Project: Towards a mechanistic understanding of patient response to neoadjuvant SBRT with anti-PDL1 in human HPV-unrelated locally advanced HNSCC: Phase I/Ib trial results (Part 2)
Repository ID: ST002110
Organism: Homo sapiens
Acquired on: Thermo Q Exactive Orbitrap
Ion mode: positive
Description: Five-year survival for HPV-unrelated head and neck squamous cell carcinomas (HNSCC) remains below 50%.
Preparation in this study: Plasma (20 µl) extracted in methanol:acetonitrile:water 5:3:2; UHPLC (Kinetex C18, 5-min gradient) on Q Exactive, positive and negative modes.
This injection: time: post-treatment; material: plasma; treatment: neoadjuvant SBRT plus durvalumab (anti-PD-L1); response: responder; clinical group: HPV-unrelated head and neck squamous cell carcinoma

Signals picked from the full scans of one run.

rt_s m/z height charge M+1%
113 209.013 1.2e5 - -
113 176.070 1.2e5 - -
113 750.452 1.2e5 - -
113 626.353 1.2e5 - -
113 599.263 1.1e5 - -
113 588.235 1.1e5 - -
113 295.648 1.1e5 - -
113 98.079 1.1e5 - -
113 212.164 1.0e5 - -
113 589.234 1.0e5 - -
113 228.007 1.0e5 - -
113 180.159 9.8e4 - -
113 150.996 9.6e4 - -
113 811.667 9.4e4 - -
113 104.106 9.3e4 - -
113 104.107 9.2e4 - -
113 124.999 9.0e4 - -
113 590.233 8.8e4 - -
113 195.101 8.8e4 - -
113 136.062 8.6e4 - -
113 597.398 7.8e4 - -
113 509.347 7.4e4 - -
113 98.096 7.4e4 - -
113 130.086 7.2e4 - -
113 126.972 6.7e4 - -
113 213.112 6.5e4 - -
113 182.022 6.1e4 - -
113 182.018 5.2e4 - -
113 89.068 5.0e4 - -
113 158.154 4.8e4 - -
113 195.020 4.3e4 - -
114 342.263 4.0e5 - -
114 313.162 2.0e5 - -
114 308.206 1.5e5 - -
114 115.086 1.4e5 - -
114 306.151 1.4e5 - -
114 221.081 7.0e4 - -
114 757.556 5.0e4 - -
114 90.507 3.4e5 - -
114 349.258 3.1e4 - -
114 302.214 2.6e5 - -
114 290.268 2.1e5 - -
114 301.284 1.9e5 - -
114 112.519 1.7e5 - -
114 139.112 1.0e5 - -
114 157.122 8.4e4 - -
114 305.159 8.3e4 - -
114 189.979 4.8e4 - -
115 101.071 4.0e5 - -
115 183.078 3.9e5 - -
115 111.043 3.6e5 - -
115 363.218 3.4e5 - -
115 811.603 1.7e5 - -
115 783.572 1.5e5 - -
115 264.268 1.2e5 - -
115 121.966 1.2e5 - -
115 756.553 1.1e5 - -
115 785.651 9.4e4 - -
115 318.300 9.2e4 - -
115 319.159 8.4e4 - -
115 604.405 8.3e4 - -
115 272.258 7.9e4 - -
115 500.341 7.0e4 - -
115 171.138 6.6e4 - -
115 733.556 6.1e4 - -
115 247.132 5.4e4 - -
115 787.665 4.8e4 - -
115 368.181 4.4e4 - -
115 71.072 4.0e4 - -
115 784.584 3.7e5 - -
115 197.117 3.5e5 - -
115 778.282 3.2e5 - -
115 419.100 2.7e5 - -
115 399.141 2.7e5 - -
115 415.104 2.2e5 - -
115 777.283 2.2e5 - -
115 69.070 2.2e5 - -
115 410.102 1.8e5 - -
115 729.590 1.8e5 1 34
115 765.326 1.7e5 - -
115 225.159 1.6e5 - -
115 325.164 1.6e5 - -
115 675.543 1.1e5 1 40
115 367.194 1.0e5 - -
115 405.149 9.7e4 - -
115 734.568 8.9e4 - -
115 544.369 8.8e4 - -
115 813.618 7.5e4 - -
115 913.437 7.1e4 - -
115 229.569 6.7e4 - -
115 412.290 6.6e4 - -
115 766.573 5.2e4 - -
115 184.068 4.1e4 - -
115 717.589 3.9e4 - -
115 142.123 3.1e5 - -
115 701.558 2.9e5 - -
115 731.605 2.4e5 1 42
115 368.279 1.6e5 1 31
115 813.683 1.6e5 - -
115 267.135 1.1e5 - -
115 242.174 8.5e4 - -
115 454.079 7.5e4 - -
115 200.164 6.4e4 - -
115 812.671 6.3e4 - -
115 759.635 4.3e4 - -
115 83.077 3.2e4 - -
115 686.567 2.8e4 - -
116 226.180 4.5e5 1 13
116 344.279 3.9e5 - -
116 244.190 3.5e5 - -
116 381.166 3.4e5 - -
116 158.998 3.3e5 - -
116 466.315 3.1e5 1 19
116 356.279 3.0e5 1 21
116 86.096 2.6e5 - -
116 129.127 2.6e5 - -
116 160.996 1.5e5 - -
116 398.193 1.5e5 - -
116 904.515 1.3e5 - -
116 223.132 1.3e5 - -
116 403.148 1.3e5 - -
116 243.159 1.2e5 - -
116 137.096 9.7e4 - -
116 732.553 9.0e4 - -
116 404.227 8.3e4 - -
116 422.237 7.2e4 - -
116 133.960 5.1e4 - -
116 809.652 4.8e4 - -
116 255.206 1.1e5 - -
116 147.977 4.1e5 - -
116 544.336 3.1e5 1 30
116 512.334 3.1e5 1 29
116 155.107 1.3e5 - -
116 347.206 7.3e4 - -
116 289.640 7.1e4 - -
116 214.253 5.9e4 - -
116 589.233 4.7e4 - -
116 172.152 4.3e4 - -
116 265.143 3.4e4 - -
117 239.117 3.7e5 1 15
117 782.568 3.1e5 - -
117 541.225 2.0e5 - -
117 290.139 2.0e5 2 38
117 762.591 1.3e5 - -
117 519.243 1.0e5 - -
117 450.320 9.8e4 - -
117 198.149 9.6e4 - -
117 432.310 8.3e4 - -
117 358.294 7.7e4 - -
117 537.806 7.7e4 - -
117 834.600 6.9e4 - -
117 329.195 6.6e4 - -
117 414.300 5.9e4 - -
117 392.227 4.9e4 - -
117 735.572 3.7e4 - -
117 558.261 3.4e4 - -
117 327.179 3.4e4 - -
117 199.133 3.3e4 - -
117 209.153 2.3e4 - -
117 330.245 6.7e4 - -
117 269.258 4.2e5 1 20
117 370.294 3.1e5 1 18
117 238.576 1.9e5 - -
117 343.285 1.5e5 2 48
117 259.089 1.3e5 2 47
117 940.574 1.2e5 1 54
117 310.154 1.1e5 2 37
117 477.143 1.0e5 - -
117 131.962 6.8e4 - -
117 233.016 6.7e4 - -
117 177.091 6.2e4 - -
117 311.152 5.1e4 - -
117 123.964 4.8e4 - -
117 742.573 4.8e4 - -
117 584.276 4.1e4 - -
117 227.200 3.9e4 - -
117 165.983 3.1e4 - -
117 767.576 2.9e4 - -
118 273.169 4.2e5 1 11
118 80.049 2.4e5 - -
118 914.560 2.0e5 1 48
118 475.146 1.9e5 - -
118 476.144 1.8e5 - -
118 785.588 1.7e5 - -
118 258.590 1.5e5 - -
118 186.131 1.4e5 - -
118 859.428 1.3e5 - -
118 457.183 1.2e5 - -
118 854.475 1.0e5 - -
118 113.517 8.2e4 - -
118 514.358 7.1e4 - -
118 936.541 6.6e4 - -
118 129.958 6.5e4 - -
118 135.117 5.9e4 - -
118 186.008 4.5e4 - -
118 772.584 4.2e4 - -
118 504.341 3.7e4 - -
118 83.081 2.5e4 - -
118 746.604 2.1e4 - -
118 810.599 3.2e5 - -
118 808.584 1.7e5 1 53
118 812.614 1.4e5 - -
118 256.190 1.3e5 - -
118 297.167 1.3e5 - -
118 689.558 1.1e5 1 41
118 129.091 1.1e5 - -
118 275.148 9.6e4 - -
118 101.060 7.5e4 - -
118 768.588 6.1e4 - -
118 352.291 5.7e4 - -
118 292.175 5.5e4 - -
118 213.196 5.1e4 - -
118 345.190 4.8e4 - -
118 586.273 4.0e4 - -
118 401.763 2.9e4 - -
118 241.107 2.2e5 - -
118 343.295 2.2e5 - -
118 524.248 5.7e4 - -
118 338.341 2.9e4 - -
118 770.603 2.2e4 - -
119 571.899 1.4e5 1 17
119 594.311 4.1e4 - -
119 227.164 2.9e4 - -
119 102.074 2.0e4 - -
119 219.976 1.8e4 - -
119 372.310 6.7e4 - -
119 300.289 2.7e4 - -
119 401.263 2.2e4 - -
119 408.247 1.9e4 - -
119 193.122 3.2e4 - -
119 217.122 1.7e4 - -
119 177.951 1.3e4 - -
120 547.274 4.1e5 1 28
120 304.299 2.2e5 1 24
120 156.138 1.3e5 - -
120 258.279 6.1e4 - -
120 592.332 4.3e4 - -
120 85.067 3.6e4 - -
120 450.269 1.9e4 - -
120 309.205 9.4e3 - -
120 398.326 7.5e4 1 42
120 494.295 4.1e4 - -
120 448.305 3.1e4 - -
120 795.609 1.3e4 - -
120 810.656 1.0e4 - -
120 331.247 4.4e5 1 19
120 295.226 4.0e5 1 17
120 424.341 2.9e5 1 26
120 353.229 1.7e5 1 19
120 403.232 1.6e5 - -
120 480.344 1.5e5 1 22
120 420.258 1.2e5 - -
120 448.341 6.0e4 - -
120 348.274 5.1e4 - -
120 352.224 4.6e4 - -
120 277.215 4.1e4 - -
120 425.214 3.8e4 - -
120 725.556 3.2e4 - -
120 277.128 3.1e4 - -
120 129.054 3.0e4 - -
120 528.373 2.4e4 - -
120 113.517 2.0e4 - -
120 835.603 1.8e4 - -
120 799.668 1.7e4 - -
120 730.537 1.7e4 - -
120 197.165 1.6e4 - -
120 769.592 1.4e4 - -
120 494.323 1.4e4 - -
120 181.122 1.4e4 - -
120 391.283 1.2e4 - -
120 614.777 1.2e4 - -
120 742.538 1.1e4 - -
120 716.521 1.1e4 - -
120 546.353 9.9e3 - -
120 101.096 9.7e3 - -
121 429.247 2.4e5 1 21
121 256.299 6.5e4 - -
121 272.258 5.0e4 - -
121 327.216 4.6e4 - -
121 163.112 3.8e4 - -
121 104.107 3.1e4 - -
121 764.522 3.0e4 1 49
121 298.347 2.7e4 - -
121 136.022 2.6e4 - -
121 485.214 1.8e4 - -
121 98.096 1.1e4 - -
122 622.342 1.6e5 1 38
122 627.298 9.1e4 - -
122 587.306 3.7e4 - -
122 744.553 2.0e4 - -
122 250.177 1.8e4 - -
122 450.357 1.4e4 - -
122 211.169 9.6e3 - -
122 106.046 6.8e3 - -
122 233.914 6.0e3 - -
122 228.195 2.6e5 1 15
122 548.370 3.6e4 1 35
122 140.991 6.9e3 - -
122 575.305 4.6e5 1 28
122 597.287 4.2e5 1 34
122 526.264 1.4e5 1 33
122 463.232 1.1e5 1 27
122 557.294 2.2e4 - -
122 233.110 1.1e4 - -
123 400.342 1.2e5 1 24
123 467.347 2.6e4 - -
123 837.620 1.1e4 - -
123 516.373 1.1e4 - -
123 450.321 1.2e5 1 31
123 332.331 7.1e4 1 32
123 432.310 5.7e4 1 24
123 414.299 3.0e4 - -
123 378.240 2.4e4 - -
123 472.303 1.5e4 - -
123 745.556 7.8e3 - -
123 806.568 2.1e5 1 51
123 279.093 9.6e4 - -
123 283.238 3.9e4 - -
123 832.582 2.9e4 1 65
123 104.107 2.9e4 - -
123 90.977 2.8e4 - -
123 510.355 2.6e4 - -
123 822.504 1.4e4 - -
123 797.588 1.2e4 - -
123 144.923 1.0e4 - -
123 848.520 9.9e3 - -
123 136.112 9.3e3 - -
123 794.568 8.5e3 - -
123 770.567 6.6e3 - -
123 235.913 6.3e3 - -
124 650.374 1.1e5 - -
124 655.329 1.0e5 - -
124 331.247 6.8e4 - -
124 170.154 1.9e4 - -
124 326.378 1.5e4 - -
125 783.377 2.7e4 - -
125 591.316 2.3e4 - -
125 778.422 3.9e4 1 44
125 225.196 3.7e4 - -
125 84.057 2.1e4 - -
126 158.154 2.6e5 - -
126 371.326 4.1e4 - -
126 194.154 1.2e4 - -
126 102.074 8.8e3 - -
126 850.519 6.2e3 - -
126 209.153 9.4e4 1 14
126 387.192 3.0e4 - -
126 284.331 2.2e4 - -
126 828.550 1.1e4 - -
127 432.237 1.4e5 1 29
127 286.143 1.0e5 1 20
127 111.519 6.4e4 - -
128 197.165 4.5e5 1 12
129 415.211 3.2e5 1 20
129 113.071 1.0e5 - -
129 81.045 9.9e4 - -
129 95.060 2.8e4 - -
129 76.039 1.2e4 - -
129 829.554 8.5e3 - -
129 821.494 7.8e3 - -
129 299.148 7.0e3 - -
129 102.947 5.0e3 - -
129 437.193 7.0e4 1 32
129 453.166 1.6e4 - -
129 300.289 9.0e3 - -
129 212.201 1.2e5 - -
129 144.932 1.3e4 - -
129 145.040 1.2e4 - -
129 144.940 1.2e4 - -
129 805.554 1.1e4 - -
129 824.504 1.1e4 - -
129 281.138 1.0e4 - -
129 146.929 8.5e3 - -
130 145.030 1.7e4 - -
130 304.299 4.3e3 - -
130 429.373 9.1e3 - -
130 428.372 1.6e4 - -
130 360.362 6.7e3 - -
131 145.033 1.7e4 - -
131 104.107 1.5e4 - -
131 145.020 1.2e4 - -
131 252.909 6.5e3 - -
132 186.008 1.4e4 - -
133 188.007 7.6e3 - -
133 609.287 6.6e4 - -
133 604.332 5.9e4 - -
133 281.164 3.5e4 - -
133 357.278 2.3e4 1 38
133 106.950 5.8e3 - -
133 813.684 5.7e3 - -
134 820.490 1.5e4 1 60
134 145.023 1.5e4 - -
134 430.378 1.2e4 - -
134 844.489 1.2e4 - -
134 794.604 8.9e3 - -
134 81.045 1.1e5 - -
134 113.071 6.6e4 - -
134 102.074 8.4e3 - -
134 522.355 5.6e3 - -
135 354.285 1.8e4 - -
